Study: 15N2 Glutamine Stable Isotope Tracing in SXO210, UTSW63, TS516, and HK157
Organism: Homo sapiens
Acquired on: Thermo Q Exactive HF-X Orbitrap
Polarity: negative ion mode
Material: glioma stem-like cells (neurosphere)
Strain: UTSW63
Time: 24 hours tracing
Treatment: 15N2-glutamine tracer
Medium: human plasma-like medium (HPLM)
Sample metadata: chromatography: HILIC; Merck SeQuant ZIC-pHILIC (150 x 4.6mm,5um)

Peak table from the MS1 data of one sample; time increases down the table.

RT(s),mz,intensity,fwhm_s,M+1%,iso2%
737,345.015,4.1e4,15,-,-
737,139.975,3.4e4,16,-,-
738,72.009,3.3e4,114,-,-
739,139.938,3.6e4,37,-,-
739,155.009,3.3e4,12,-,-
740,224.837,6.1e4,19,-,-
741,193.026,4.7e4,18,-,-
741,248.057,3.2e4,42,-,-
743,242.872,3.2e4,22,-,-
744,233.978,3.3e4,40,-,-
744,330.929,3.2e4,51,-,-
745,234.921,3.9e4,23,-,-
745,109.942,3.7e4,16,-,-
745,137.035,3.7e4,9,-,-
745,119.037,3.3e4,12,-,-
745,339.199,3.1e4,18,-,-
746,112.937,9.4e4,8,-,-
746,172.953,3.8e4,11,-,-
746,101.080,3.7e4,48,-,-
747,119.059,5.2e4,82,-,-
747,368.976,3.2e4,29,-,-
748,185.154,3.3e4,229,-,-
748,88.048,3.3e4,46,-,-
748,374.920,3.0e4,27,-,-
750,276.943,4.2e4,30,-,-
750,392.863,3.9e4,129,-,-
751,534.887,3.6e4,96,-,-
752,203.021,2.9e5,95,-,-
753,143.021,3.3e4,166,-,-
754,76.970,1.2e5,9,-,-
754,73.018,3.5e4,56,-,-
754,101.042,3.5e4,39,-,-
754,452.884,3.3e4,32,-,-
757,339.927,3.2e4,27,-,-
760,141.048,5.3e4,105,-,-
760,141.013,3.6e4,26,-,-
760,654.846,3.0e4,40,-,-
761,159.527,5.3e4,12,-,-
761,176.994,3.2e4,25,-,-
762,154.966,3.5e4,63,-,-
